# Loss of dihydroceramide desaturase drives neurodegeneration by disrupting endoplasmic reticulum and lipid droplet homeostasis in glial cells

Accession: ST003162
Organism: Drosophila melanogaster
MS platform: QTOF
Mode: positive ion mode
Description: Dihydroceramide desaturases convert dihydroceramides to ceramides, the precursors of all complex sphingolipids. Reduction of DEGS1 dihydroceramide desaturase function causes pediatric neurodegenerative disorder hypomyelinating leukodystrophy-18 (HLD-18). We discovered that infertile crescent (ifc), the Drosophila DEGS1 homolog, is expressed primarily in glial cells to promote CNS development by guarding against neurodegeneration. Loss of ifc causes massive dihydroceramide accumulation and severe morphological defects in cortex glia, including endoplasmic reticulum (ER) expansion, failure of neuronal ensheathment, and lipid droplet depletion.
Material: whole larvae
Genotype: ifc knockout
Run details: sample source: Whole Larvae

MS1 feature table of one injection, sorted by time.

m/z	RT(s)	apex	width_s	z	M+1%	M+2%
672.458	757	5.0e3	6	1	43	-
899.505	761	3.0e3	7	1	54	-
686.203	763	4.4e3	5	1	53	36
226.952	764	1.4e3	81	-	-	-
632.428	766	1.7e3	6	-	-	-
123.091	767	2.2e3	51	-	-	-
780.594	768	1.6e3	14	-	-	-
571.472	768	9.0e3	6	1	40	11
875.465	768	2.3e3	7	1	46	-
848.528	769	9.8e3	6	1	46	16
853.483	769	6.7e3	6	-	-	-
831.501	769	6.4e3	6	1	39	-
726.507	770	5.2e3	7	1	45	13
360.324	770	3.0e3	8	-	-	-
854.486	770	3.0e3	7	1	35	-
675.676	771	9.2e3	5	-	-	-
321.316	771	2.5e3	5	-	-	-
59.060	773	1.5e3	21	-	-	-
230.248	773	1.5e3	12	-	-	-
874.436	774	1.6e3	16	-	-	-
136.112	775	2.2e3	117	-	-	-
698.473	775	1.0e4	8	1	42	-
756.480	777	1.5e3	6	-	-	-
470.421	784	3.5e3	7	1	32	-
571.541	784	2.7e3	6	1	35	-
104.107	784	1.6e3	11	-	-	-
492.403	785	6.8e3	6	1	32	-
557.525	785	1.6e3	5	-	-	-
729.223	786	3.4e3	6	1	63	55
131.163	786	2.7e3	213	-	-	-
630.410	786	1.4e3	8	-	-	-
608.429	787	7.7e3	7	1	38	-
689.494	789	2.4e3	7	-	-	-
688.491	791	4.7e3	8	-	-	-
879.498	791	2.4e3	5	1	52	-
90.976	791	1.4e3	3	-	-	-
874.544	791	3.1e3	6	1	57	-
597.488	791	2.1e3	6	1	49	-
857.517	791	1.5e3	7	1	60	-
939.595	792	5.5e3	6	1	73	-
664.492	792	4.1e3	8	1	40	-
104.135	793	9.7e3	516	-	-	-
934.640	793	7.3e3	6	1	70	25
961.650	793	1.9e3	4	1	77	-
975.667	794	2.1e3	6	1	73	-
781.486	795	6.5e3	7	1	52	-
825.449	795	3.0e3	6	1	55	-
803.468	795	8.4e3	7	1	47	14
798.512	796	6.0e3	6	1	44	17
642.437	796	2.4e3	6	1	46	-
784.932	796	1.5e3	7	2	88	-
714.506	796	8.1e3	18	1	42	14
760.512	797	1.9e3	7	1	57	-
766.461	799	2.3e3	8	-	-	-
874.436	799	1.6e3	7	-	-	-
783.494	799	1.5e3	12	-	-	-
714.447	800	4.0e3	6	1	42	18
760.559	800	2.1e3	7	1	48	-
834.447	800	1.5e3	7	-	-	-
734.545	800	2.4e3	5	1	54	-
792.476	800	2.1e3	7	1	58	-
860.464	800	1.4e3	6	1	51	-
740.462	801	3.8e3	6	1	57	-
783.451	801	1.4e3	7	1	77	-
778.538	801	3.2e3	6	1	43	23
900.452	802	1.4e3	13	-	-	-
441.298	803	5.8e3	87	-	-	-
706.466	805	3.3e3	6	1	46	-
457.272	805	2.2e3	49	-	-	-
123.090	805	2.1e3	16	-	-	-
442.302	805	2.0e3	76	1	35	-
149.024	805	1.7e3	27	-	-	-
477.358	805	3.7e3	7	-	-	-
57.070	806	2.0e3	27	-	-	-
125.107	807	3.7e3	207	-	-	-
493.338	807	1.6e3	4	-	-	-
59.060	808	1.4e3	41	-	-	-
506.421	809	3.2e3	61	1	49	-
691.510	809	3.0e3	9	1	29	-
686.474	809	2.9e3	6	1	43	-
1005.445	809	2.2e3	6	1	48	-
1049.408	809	1.6e3	8	1	62	-
419.316	810	8.7e3	61	1	33	-
851.465	810	7.2e3	7	1	43	-
607.481	810	4.1e3	6	1	38	-
908.621	810	1.8e3	7	1	59	-
845.454	811	2.7e3	8	1	47	27
1027.427	811	2.4e3	7	-	-	-
919.451	811	1.8e3	7	1	46	-
463.353	811	1.6e3	32	1	47	-
520.436	811	4.2e3	74	-	-	-
826.534	811	3.8e3	7	-	-	-
512.467	811	1.5e3	11	-	-	-
762.504	812	2.3e3	6	1	52	-
760.560	812	8.7e3	7	1	45	15
52.005	812	1.5e3	26	-	-	-
656.426	813	2.5e3	15	-	-	-
782.447	813	1.4e3	8	-	-	-
740.463	814	1.0e4	6	1	46	20
831.607	814	1.8e3	5	1	47	-
